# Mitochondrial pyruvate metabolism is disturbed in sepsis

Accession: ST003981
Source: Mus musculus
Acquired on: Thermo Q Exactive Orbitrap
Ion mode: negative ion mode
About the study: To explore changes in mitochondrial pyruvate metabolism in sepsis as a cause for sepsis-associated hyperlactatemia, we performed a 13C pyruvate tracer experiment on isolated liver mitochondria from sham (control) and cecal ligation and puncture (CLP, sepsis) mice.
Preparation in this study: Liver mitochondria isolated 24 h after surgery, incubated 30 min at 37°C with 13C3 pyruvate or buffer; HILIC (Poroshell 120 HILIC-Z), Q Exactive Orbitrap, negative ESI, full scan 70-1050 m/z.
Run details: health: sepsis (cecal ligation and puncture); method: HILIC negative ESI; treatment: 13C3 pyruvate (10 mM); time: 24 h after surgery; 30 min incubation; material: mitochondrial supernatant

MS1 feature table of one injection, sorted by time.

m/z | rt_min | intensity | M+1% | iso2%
388.305 | 31.72 | 3.3e5 | - | -
410.326 | 31.72 | 3.2e5 | - | -
220.206 | 31.73 | 5.0e5 | - | -
509.359 | 31.73 | 3.6e5 | - | -
130.944 | 31.75 | 9.0e6 | - | -
457.391 | 31.75 | 3.1e5 | - | -
314.268 | 31.76 | 4.0e5 | - | -
695.311 | 31.77 | 1.6e6 | - | -
238.217 | 31.77 | 7.0e5 | - | -
257.239 | 31.78 | 7.8e5 | - | -
696.314 | 31.80 | 6.7e5 | - | -
255.224 | 31.80 | 1.2e6 | - | -
255.219 | 31.80 | 3.1e5 | - | -
651.604 | 31.81 | 3.5e5 | - | -
130.944 | 31.82 | 9.7e6 | - | -
483.416 | 31.82 | 4.9e5 | - | -
337.234 | 31.82 | 3.1e5 | - | -
634.578 | 31.83 | 5.2e5 | - | -
413.373 | 31.83 | 4.5e5 | - | -
355.294 | 31.84 | 4.6e6 | - | -
587.508 | 31.84 | 1.4e6 | - | -
601.523 | 31.84 | 7.5e5 | 44 | -
213.074 | 31.84 | 6.0e5 | - | -
507.380 | 31.84 | 3.7e5 | - | -
365.235 | 31.84 | 3.1e5 | - | -
511.473 | 31.85 | 1.7e6 | 32 | -
701.593 | 31.85 | 6.2e5 | 48 | -
301.237 | 31.85 | 4.9e5 | - | -
315.252 | 31.86 | 6.4e5 | - | -
1012.788 | 31.86 | 4.9e5 | 62 | -
447.343 | 31.86 | 4.3e5 | - | -
256.228 | 31.86 | 3.1e5 | - | -
356.298 | 31.87 | 1.0e6 | - | -
588.511 | 31.87 | 6.0e5 | - | -
147.030 | 31.87 | 3.6e5 | - | -
239.059 | 31.87 | 3.1e5 | - | -
554.417 | 31.88 | 3.6e5 | - | -
113.024 | 31.89 | 1.2e6 | - | -
255.243 | 31.91 | 3.7e5 | - | -
255.240 | 31.92 | 1.2e6 | - | -
